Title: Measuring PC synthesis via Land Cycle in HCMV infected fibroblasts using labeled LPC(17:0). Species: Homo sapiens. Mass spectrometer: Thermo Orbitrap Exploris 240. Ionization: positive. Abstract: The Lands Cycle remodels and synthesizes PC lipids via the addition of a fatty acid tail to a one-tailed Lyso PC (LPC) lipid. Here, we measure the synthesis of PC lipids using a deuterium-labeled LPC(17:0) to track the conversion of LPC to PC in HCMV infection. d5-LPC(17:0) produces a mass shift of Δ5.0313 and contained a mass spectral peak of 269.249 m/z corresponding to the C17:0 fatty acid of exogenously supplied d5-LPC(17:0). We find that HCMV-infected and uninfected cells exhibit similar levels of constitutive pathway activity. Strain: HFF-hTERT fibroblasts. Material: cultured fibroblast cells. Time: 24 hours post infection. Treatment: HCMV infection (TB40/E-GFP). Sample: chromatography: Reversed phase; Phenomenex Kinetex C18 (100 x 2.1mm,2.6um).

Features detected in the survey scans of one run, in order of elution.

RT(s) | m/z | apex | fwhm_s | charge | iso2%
68 | 288.9219 | 9.2e4 | 67 | - | -
85 | 658.5108 | 6.8e4 | 6 | - | -
86 | 766.6140 | 1.6e5 | 14 | - | -
86 | 434.6906 | 1.5e5 | 35 | - | -
86 | 600.5524 | 7.0e4 | 5 | - | -
86 | 720.4633 | 6.4e4 | 3 | - | -
86 | 772.5306 | 5.8e5 | 13 | - | -
86 | 767.5752 | 3.6e5 | 12 | - | -
86 | 765.5781 | 3.2e5 | 14 | - | -
86 | 430.6965 | 2.9e5 | 35 | - | -
86 | 760.6227 | 2.9e5 | 13 | - | -
86 | 764.6168 | 2.6e5 | 14 | - | -
86 | 757.6643 | 2.3e5 | 10 | - | -
86 | 1276.3344 | 2.1e5 | 8 | - | -
86 | 752.7090 | 2.0e5 | 9 | - | -
86 | 755.6672 | 1.9e5 | 11 | - | -
86 | 372.7379 | 1.8e5 | 35 | - | -
86 | 754.7061 | 1.4e5 | 13 | - | -
86 | 752.4635 | 1.4e5 | 13 | - | -
86 | 544.6166 | 1.2e5 | 21 | - | -
86 | 1275.3731 | 1.1e5 | 15 | - | -
86 | 768.6114 | 9.2e4 | 16 | - | -
86 | 748.7150 | 9.0e4 | 10 | - | -
86 | 1268.4208 | 8.8e4 | 10 | - | -
86 | 747.7539 | 8.0e4 | 10 | - | -
86 | 258.8176 | 7.5e4 | 6 | - | -
86 | 1269.3821 | 7.2e4 | 10 | - | -
86 | 1270.4179 | 7.1e4 | 11 | - | -
86 | 664.5156 | 5.7e4 | 12 | - | -
87 | 770.5335 | 4.3e5 | 16 | - | -
87 | 900.3551 | 3.9e5 | 25 | - | -
87 | 606.5692 | 3.8e5 | 27 | - | -
87 | 1018.2698 | 3.3e5 | 19 | - | -
87 | 769.5723 | 3.1e5 | 16 | - | -
87 | 762.6198 | 2.9e5 | 12 | - | -
87 | 773.4918 | 2.5e5 | 16 | - | -
87 | 776.5246 | 2.4e5 | 16 | - | -
87 | 1302.1470 | 2.4e5 | 12 | - | -
87 | 662.5306 | 2.1e5 | 22 | - | -
87 | 768.5364 | 1.9e5 | 16 | - | -
87 | 763.5810 | 1.7e5 | 11 | - | -
87 | 754.4605 | 1.7e5 | 12 | 1 | -
87 | 846.3908 | 1.5e5 | 15 | - | -
87 | 1287.2811 | 1.3e5 | 15 | - | -
87 | 751.4652 | 1.2e5 | 12 | - | -
87 | 776.0066 | 1.2e5 | 11 | - | -
87 | 1282.3257 | 1.2e5 | 14 | - | -
87 | 1271.3793 | 9.9e4 | 16 | - | -
87 | 721.4875 | 9.9e4 | 12 | - | -
87 | 749.7506 | 8.5e4 | 4 | - | -
87 | 1299.6325 | 8.1e4 | 8 | - | -
87 | 1369.0172 | 8.1e4 | 9 | - | -
87 | 695.5034 | 8.0e4 | 6 | - | -
87 | 1066.3180 | 6.1e4 | 13 | - | -
88 | 1014.2755 | 4.0e5 | 18 | - | -
88 | 774.5277 | 3.8e5 | 17 | - | -
88 | 1303.1090 | 3.4e5 | 19 | 1 | -
88 | 1314.0555 | 2.6e5 | 16 | - | -
88 | 1286.2459 | 2.5e5 | 12 | - | -
88 | 726.4800 | 2.2e5 | 18 | - | -
88 | 771.5692 | 1.9e5 | 15 | - | -
88 | 256.8206 | 1.8e5 | 36 | - | -
88 | 1012.2786 | 1.7e5 | 16 | - | -
88 | 785.4368 | 1.5e5 | 10 | - | -
88 | 952.3230 | 1.5e5 | 17 | - | -
88 | 951.3615 | 1.4e5 | 15 | - | -
88 | 758.6256 | 1.4e5 | 12 | - | -
88 | 809.4236 | 1.3e5 | 7 | - | -
88 | 693.5066 | 1.2e5 | 12 | - | -
88 | 778.5216 | 1.2e5 | 19 | - | -
88 | 959.3129 | 1.1e5 | 14 | - | -
88 | 1300.6324 | 1.1e5 | 7 | - | -
88 | 1338.0417 | 1.0e5 | 7 | - | -
88 | 868.3803 | 9.5e4 | 7 | - | -
88 | 779.9638 | 8.9e4 | 14 | - | -
88 | 941.4515 | 8.7e4 | 7 | - | -
88 | 745.7569 | 8.4e4 | 11 | - | -
88 | 696.5020 | 8.3e4 | 11 | - | -
88 | 950.8807 | 8.2e4 | 18 | - | -
88 | 1266.4238 | 7.7e4 | 12 | - | -
88 | 773.5664 | 7.5e4 | 21 | - | -
88 | 895.3994 | 6.7e4 | 8 | - | -
88 | 1290.7199 | 5.9e4 | 8 | - | -
89 | 1306.0673 | 5.4e5 | 20 | - | -
89 | 840.3995 | 4.6e5 | 16 | 1 | 91
89 | 664.5275 | 3.6e5 | 23 | 1 | 87
89 | 1304.0699 | 3.5e5 | 16 | - | -
89 | 838.4027 | 3.1e5 | 18 | 1 | -
89 | 1291.2013 | 2.6e5 | 15 | - | -
89 | 813.4177 | 1.9e5 | 9 | 1 | -
89 | 1316.0517 | 1.9e5 | 8 | - | -
89 | 953.3587 | 1.8e5 | 9 | 1 | 60
89 | 1297.1916 | 1.7e5 | 15 | - | -
89 | 1280.3284 | 1.7e5 | 10 | - | -
89 | 723.4844 | 1.7e5 | 7 | - | -
89 | 1364.0260 | 1.5e5 | 15 | - | -
89 | 1136.1841 | 1.5e5 | 18 | - | -
89 | 1295.6755 | 1.2e5 | 7 | 1 | -
89 | 906.3457 | 1.2e5 | 7 | - | -
89 | 1273.3767 | 1.1e5 | 16 | - | -
89 | 1397.9966 | 1.1e5 | 8 | - | -
89 | 1064.3210 | 1.1e5 | 7 | - | -
89 | 1279.2930 | 1.0e5 | 14 | - | -
89 | 1066.7989 | 9.8e4 | 6 | - | -
89 | 1481.9393 | 9.5e4 | 9 | - | -
89 | 494.6462 | 9.3e4 | 22 | - | -
89 | 1277.2956 | 8.9e4 | 11 | - | -
89 | 660.5333 | 8.8e4 | 14 | - | -
89 | 753.6703 | 8.7e4 | 16 | - | -
89 | 948.8834 | 8.5e4 | 12 | - | -
89 | 945.9254 | 8.4e4 | 6 | - | -
89 | 1072.7523 | 6.6e4 | 5 | - | -
89 | 1024.2607 | 6.1e4 | 8 | - | -
90 | 898.3581 | 3.7e5 | 23 | 1 | -
90 | 781.4800 | 3.2e5 | 17 | - | -
90 | 896.3610 | 2.8e5 | 21 | - | -
90 | 1296.1562 | 2.8e5 | 15 | - | -
90 | 1295.1947 | 2.7e5 | 12 | - | -
90 | 1288.2428 | 2.4e5 | 13 | - | -
90 | 788.4323 | 2.4e5 | 27 | - | -
90 | 1283.2872 | 2.1e5 | 13 | - | -
90 | 844.3937 | 2.1e5 | 21 | - | -
90 | 1368.0199 | 1.9e5 | 14 | - | -
90 | 1285.2840 | 1.8e5 | 15 | - | -
90 | 836.4054 | 1.6e5 | 8 | - | -
90 | 1292.2362 | 1.6e5 | 12 | - | -
90 | 954.8379 | 1.5e5 | 12 | - | -
90 | 1284.2490 | 1.4e5 | 13 | - | -
90 | 1294.2330 | 1.3e5 | 11 | - | -
90 | 1299.1879 | 1.2e5 | 12 | - | -
90 | 869.3787 | 1.1e5 | 16 | 1 | -
90 | 780.9621 | 1.1e5 | 10 | - | -
90 | 1289.2780 | 1.0e5 | 14 | - | -
90 | 951.8792 | 9.9e4 | 11 | 1 | -
90 | 1071.2742 | 9.3e4 | 6 | - | -
90 | 1277.3703 | 9.0e4 | 12 | - | -
90 | 766.5395 | 9.0e4 | 8 | - | -
90 | 1313.0933 | 8.1e4 | 11 | - | -
90 | 1063.8395 | 7.7e4 | 7 | - | -
90 | 1661.8064 | 7.7e4 | 16 | - | -
90 | 612.5601 | 7.3e4 | 33 | - | -
90 | 1487.9308 | 6.9e4 | 12 | - | -
90 | 1060.8443 | 6.9e4 | 7 | - | -
90 | 1422.9809 | 6.4e4 | 7 | 1 | -
90 | 1272.3404 | 5.6e4 | 7 | - | -
90 | 344.2277 | 5.0e4 | 17 | - | -
90 | 771.4946 | 4.9e4 | 7 | - | -
90 | 1301.1855 | 4.7e4 | 7 | - | -
91 | 786.4354 | 4.7e5 | 27 | - | -
91 | 960.3110 | 4.1e5 | 21 | - | -
91 | 1300.1506 | 3.8e5 | 12 | - | -
91 | 1298.1534 | 3.4e5 | 16 | 1 | -
91 | 954.3200 | 3.3e5 | 16 | - | -
91 | 1305.1059 | 3.1e5 | 16 | - | -
91 | 1301.1118 | 2.7e5 | 16 | - | -
91 | 604.5721 | 2.6e5 | 30 | - | -
91 | 1307.1029 | 2.5e5 | 16 | - | -
91 | 1281.2903 | 2.2e5 | 14 | - | -
91 | 1074.2318 | 2.0e5 | 17 | 1 | 84
91 | 1134.1871 | 1.9e5 | 18 | - | -
91 | 759.6615 | 1.8e5 | 12 | - | -
91 | 1299.1154 | 1.7e5 | 15 | - | -
91 | 952.3600 | 1.6e5 | 7 | - | -
91 | 904.3492 | 1.6e5 | 21 | - | -
91 | 1132.1900 | 1.6e5 | 21 | - | -
91 | 1302.0741 | 1.5e5 | 18 | - | -
91 | 956.8344 | 1.4e5 | 12 | 1 | -
91 | 947.4041 | 1.3e5 | 7 | - | -
91 | 783.4770 | 1.3e5 | 19 | - | -
91 | 428.6995 | 1.3e5 | 29 | - | -
91 | 753.4620 | 1.2e5 | 9 | - | -
91 | 1250.1054 | 1.2e5 | 13 | - | -
91 | 750.7120 | 1.2e5 | 12 | - | -
91 | 1128.1959 | 1.1e5 | 7 | - | -
91 | 986.2946 | 1.1e5 | 7 | 1 | -
91 | 1425.9779 | 1.0e5 | 17 | - | -
91 | 1217.1674 | 9.5e4 | 7 | 1 | -
91 | 756.7028 | 9.2e4 | 7 | - | -
91 | 1362.0287 | 9.0e4 | 14 | - | -
91 | 808.4252 | 8.7e4 | 8 | - | -
91 | 946.9237 | 8.7e4 | 9 | - | -
91 | 1138.1805 | 8.6e4 | 15 | - | -
91 | 1655.8156 | 8.5e4 | 16 | - | -
91 | 752.5720 | 7.7e4 | 17 | - | -
91 | 1010.2810 | 7.6e4 | 16 | - | -
91 | 1069.2765 | 7.6e4 | 6 | - | -
91 | 466.2586 | 7.1e4 | 14 | - | -
91 | 1208.7356 | 6.7e4 | 7 | - | -
91 | 1069.7945 | 5.9e4 | 3 | - | -
91 | 1209.2173 | 5.7e4 | 8 | - | -
91 | 1065.7999 | 5.7e4 | 5 | - | -
91 | 958.3139 | 5.8e5 | 18 | - | -
91 | 1310.0612 | 5.6e5 | 20 | - | -
91 | 775.4888 | 5.1e5 | 16 | - | -
91 | 956.3169 | 4.9e5 | 17 | 1 | -
91 | 778.4472 | 4.7e5 | 20 | 1 | -
91 | 1312.0584 | 3.5e5 | 19 | - | -
91 | 1016.2725 | 3.5e5 | 24 | - | -
91 | 724.4830 | 3.5e5 | 16 | 1 | -
91 | 608.5663 | 3.4e5 | 26 | - | -
91 | 548.6107 | 3.0e5 | 28 | - | -
91 | 722.4859 | 3.0e5 | 14 | - | -
91 | 490.6521 | 2.9e5 | 35 | - | -
91 | 488.6550 | 2.7e5 | 17 | - | -
91 | 1290.2399 | 2.4e5 | 14 | - | -
91 | 810.4222 | 2.2e5 | 8 | - | -
91 | 962.3081 | 2.2e5 | 21 | - | -
91 | 811.4206 | 1.9e5 | 14 | - | -
91 | 1289.2037 | 1.8e5 | 13 | - | -
91 | 1020.2668 | 1.8e5 | 24 | - | -
91 | 1294.1595 | 1.8e5 | 14 | - | -
91 | 1366.0231 | 1.7e5 | 13 | - | -
91 | 1278.3317 | 1.5e5 | 15 | - | -
91 | 948.4031 | 1.4e5 | 10 | - | -
91 | 1483.9364 | 1.4e5 | 9 | - | -
91 | 720.4889 | 1.3e5 | 19 | - | -
91 | 776.4502 | 1.3e5 | 9 | - | -
91 | 486.6580 | 1.3e5 | 16 | - | -
91 | 1304.1431 | 1.2e5 | 17 | - | -
91 | 1311.0962 | 1.2e5 | 14 | - | -
91 | 1078.2261 | 1.2e5 | 12 | - | -
91 | 670.5188 | 1.1e5 | 20 | - | -
91 | 1065.3189 | 1.1e5 | 6 | - | -
91 | 1022.2639 | 1.1e5 | 17 | - | -
91 | 952.8406 | 1.1e5 | 12 | 1 | -
91 | 1427.9752 | 1.0e5 | 12 | - | -
91 | 778.9654 | 1.0e5 | 10 | - | -
91 | 1284.3226 | 1.0e5 | 11 | - | -
91 | 946.4062 | 9.3e4 | 11 | - | -
91 | 1292.1626 | 8.4e4 | 16 | - | -
91 | 1056.8872 | 8.0e4 | 9 | - | -
91 | 1479.9428 | 7.9e4 | 19 | - | -
91 | 1218.6483 | 7.8e4 | 5 | - | -
91 | 777.9666 | 7.4e4 | 11 | - | -
91 | 732.5149 | 7.2e4 | 24 | - | -
91 | 1215.1715 | 7.1e4 | 7 | - | -
91 | 984.2974 | 6.8e4 | 5 | 1 | -
91 | 843.3950 | 6.3e4 | 7 | - | -
91 | 957.3524 | 6.0e4 | 14 | - | -
91 | 1041.2946 | 5.7e4 | 8 | - | -
91 | 1293.6787 | 5.7e4 | 7 | - | -
92 | 432.6935 | 3.0e5 | 30 | - | -
92 | 546.6137 | 2.6e5 | 16 | - | -
92 | 550.6078 | 2.5e5 | 23 | - | -
92 | 668.5217 | 2.1e5 | 26 | - | -
92 | 1370.0169 | 1.5e5 | 12 | - | -
92 | 1072.2346 | 1.4e5 | 20 | - | -
92 | 374.7350 | 1.4e5 | 35 | - | -
92 | 964.3048 | 1.3e5 | 21 | - | -
92 | 761.6584 | 1.3e5 | 10 | - | -
92 | 1309.0996 | 1.3e5 | 19 | - | -
92 | 989.2898 | 1.1e5 | 8 | - | -
92 | 1297.1550 | 1.1e5 | 11 | - | -
92 | 790.4291 | 1.1e5 | 22 | - | -
92 | 1301.6285 | 1.0e5 | 12 | 1 | -
92 | 728.4772 | 9.9e4 | 16 | - | -
92 | 871.3756 | 9.9e4 | 12 | - | -
92 | 792.4254 | 9.8e4 | 8 | - | -
92 | 602.5752 | 9.7e4 | 26 | - | -
92 | 376.7319 | 9.7e4 | 13 | - | -
92 | 1274.3373 | 9.5e4 | 16 | - | -
92 | 370.7408 | 9.1e4 | 13 | - | -
92 | 1061.8430 | 7.8e4 | 8 | 1 | -
92 | 699.2549 | 7.0e4 | 30 | - | -
92 | 1307.0665 | 6.4e4 | 11 | - | -
92 | 1080.2225 | 6.4e4 | 19 | - | -
92 | 1220.6456 | 5.6e4 | 3 | - | -
92 | 1296.2299 | 4.9e4 | 4 | - | -
93 | 902.3521 | 2.7e5 | 16 | - | -
93 | 492.6492 | 1.8e5 | 34 | - | -
93 | 283.1750 | 1.0e5 | 16 | - | -
93 | 949.8824 | 9.0e4 | 15 | - | -
93 | 1365.0245 | 8.7e4 | 8 | - | -
93 | 1659.8095 | 8.3e4 | 23 | - | -
93 | 901.3537 | 7.3e4 | 12 | - | -
93 | 1306.5848 | 7.0e4 | 7 | - | -
93 | 436.6875 | 6.5e4 | 11 | - | -
93 | 564.3585 | 5.9e4 | 12 | - | -
93 | 440.7253 | 5.8e4 | 23 | - | -
93 | 774.0100 | 5.2e4 | 7 | - | -
93 | 754.5693 | 5.0e4 | 23 | - | -
94 | 1372.0142 | 1.7e5 | 3 | - | -
94 | 955.8364 | 1.3e5 | 13 | - | -
94 | 1306.1405 | 9.8e4 | 11 | - | -
94 | 1282.2507 | 7.6e4 | 14 | - | -
94 | 558.6393 | 6.6e4 | 10 | - | -
94 | 1429.9717 | 5.7e4 | 14 | - | -
94 | 912.3351 | 5.7e4 | 7 | - | -
94 | 1374.0107 | 5.6e4 | 14 | - | -
94 | 694.6138 | 5.6e4 | 25 | - | -
94 | 1220.1275 | 5.6e4 | 7 | - | -
94 | 756.4577 | 5.3e4 | 8 | - | -
94 | 1394.0027 | 5.2e4 | 6 | - | -
95 | 812.4191 | 1.9e5 | 16 | - | -
95 | 335.1059 | 1.3e5 | 16 | - | -
95 | 388.2541 | 9.8e4 | 16 | - | -
95 | 1421.9840 | 8.2e4 | 7 | - | -
95 | 1485.9338 | 7.7e4 | 19 | - | -
95 | 616.5979 | 6.1e4 | 30 | - | -
95 | 872.3742 | 5.5e4 | 12 | - | -
95 | 217.1046 | 5.4e4 | 12 | - | -
95 | 949.3644 | 5.3e4 | 6 | - | -
95 | 367.1321 | 2.8e5 | 28 | - | -
95 | 894.3638 | 1.2e5 | 14 | - | -
95 | 1297.1179 | 9.7e4 | 13 | - | -
95 | 1318.0489 | 8.1e4 | 25 | - | -
95 | 674.5562 | 7.9e4 | 21 | - | -
95 | 354.2257 | 7.8e4 | 13 | - | -
95 | 794.4672 | 7.5e4 | 23 | - | -
95 | 1287.2070 | 7.2e4 | 22 | - | -
95 | 217.0194 | 7.1e4 | 26 | - | -
95 | 966.3456 | 7.0e4 | 22 | - | -
95 | 1213.6922 | 6.3e4 | 7 | - | -
95 | 918.4153 | 6.1e4 | 17 | - | -
95 | 976.3739 | 5.4e4 | 7 | - | -
95 | 762.6019 | 4.9e4 | 10 | - | -
96 | 1293.1981 | 2.6e5 | 17 | - | -
96 | 610.5632 | 1.6e5 | 31 | - | -
96 | 1326.0355 | 6.6e4 | 7 | - | -
96 | 508.7127 | 5.4e4 | 21 | - | -
96 | 730.4739 | 5.2e4 | 9 | - | -
96 | 355.0698 | 4.7e4 | 6 | - | -
97 | 469.1104 | 1.2e5 | 25 | - | -
97 | 1130.1927 | 1.1e5 | 25 | - | -
97 | 800.4123 | 9.0e4 | 19 | - | -
97 | 968.3432 | 7.2e4 | 7 | - | -
97 | 227.0914 | 6.3e4 | 21 | - | -
97 | 684.5850 | 6.2e4 | 24 | - | -
97 | 808.5338 | 5.2e4 | 17 | - | -
97 | 818.4090 | 4.9e4 | 6 | - | -
98 | 254.8236 | 1.3e5 | 34 | - | -
98 | 685.2835 | 1.1e5 | 20 | - | -
98 | 552.6048 | 9.8e4 | 30 | - | -
98 | 800.5017 | 9.1e4 | 30 | - | -
98 | 966.3015 | 8.8e4 | 16 | - | -
98 | 789.4299 | 7.0e4 | 18 | - | -
98 | 498.6839 | 6.3e4 | 22 | - | -
98 | 760.6040 | 6.3e4 | 10 | - | -
98 | 425.0842 | 6.2e4 | 15 | - | -
98 | 626.6266 | 6.2e4 | 17 | - | -
98 | 916.3291 | 5.9e4 | 13 | - | -
98 | 368.1355 | 5.7e4 | 25 | - | -
98 | 802.4096 | 5.3e4 | 24 | - | -
98 | 686.5822 | 5.1e4 | 16 | - | -
99 | 231.0350 | 1.3e5 | 27 | - | -
99 | 742.5437 | 8.3e4 | 17 | - | -
99 | 734.5119 | 7.2e4 | 26 | - | -
99 | 798.5049 | 6.7e4 | 12 | - | -
99 | 644.6873 | 5.8e4 | 8 | - | -
99 | 1032.2469 | 4.9e4 | 14 | - | -
99 | 513.1365 | 4.9e4 | 17 | - | -
100 | 353.2223 | 2.8e5 | 22 | - | -
100 | 273.1671 | 1.7e5 | 15 | - | -
100 | 215.1253 | 1.7e5 | 16 | - | -
100 | 802.4986 | 8.8e4 | 18 | - | -
100 | 217.1070 | 6.7e4 | 18 | - | -
100 | 331.2089 | 6.3e4 | 11 | - | -
100 | 793.4601 | 6.1e4 | 22 | - | -
100 | 795.4571 | 5.7e4 | 16 | - | -
100 | 500.6810 | 5.7e4 | 21 | - | -
100 | 568.6681 | 5.5e4 | 15 | - | -
100 | 257.1358 | 5.3e4 | 10 | - | -
100 | 822.4028 | 4.7e4 | 4 | - | -
100 | 612.1706 | 1.0e5 | 11 | - | -
100 | 201.0905 | 8.7e4 | 14 | - | -
100 | 356.2794 | 8.4e4 | 24 | - | -
100 | 810.5306 | 6.7e4 | 21 | - | -
100 | 229.1410 | 6.4e4 | 7 | - | -
100 | 1322.0405 | 6.1e4 | 14 | - | -
100 | 1034.3339 | 5.2e4 | 8 | - | -
100 | 1036.3319 | 4.9e4 | 7 | - | -
101 | 225.1097 | 9.5e4 | 21 | - | -
101 | 245.0973 | 9.3e4 | 11 | - | -
101 | 656.1970 | 9.2e4 | 12 | - | -
101 | 258.8177 | 7.0e4 | 29 | - | -
101 | 676.5532 | 5.9e4 | 16 | - | -
101 | 692.6168 | 5.5e4 | 21 | - | -
101 | 576.6998 | 5.4e4 | 12 | - | -
101 | 614.2439 | 5.1e4 | 12 | - | -
102 | 233.0784 | 1.3e5 | 16 | - | -
102 | 796.4183 | 9.9e4 | 34 | - | -
102 | 241.1046 | 8.4e4 | 13 | - | -
102 | 367.2689 | 8.0e4 | 21 | - | -
102 | 734.2760 | 7.2e4 | 27 | - | -
103 | 266.1726 | 1.1e5 | 16 | - | -
103 | 1321.0808 | 4.6e4 | 9 | - | -
104 | 790.4730 | 1.0e5 | 21 | - | -
104 | 661.1523 | 6.7e4 | 19 | - | -
104 | 704.6426 | 5.8e4 | 13 | - | -
104 | 636.6555 | 5.7e4 | 16 | - | -
104 | 431.0947 | 9.5e4 | 23 | - | -
104 | 221.1172 | 6.3e4 | 16 | - | -
104 | 792.4254 | 5.0e4 | 11 | - | -
104 | 618.5950 | 4.7e4 | 4 | - | -
104 | 770.6329 | 4.6e4 | 14 | - | -
105 | 602.2958 | 8.3e4 | 10 | 2 | -
105 | 794.4214 | 6.8e4 | 25 | - | -
105 | 750.5752 | 5.4e4 | 7 | - | -
106 | 798.4153 | 1.1e5 | 25 | - | -
106 | 282.2038 | 8.8e4 | 12 | - | -
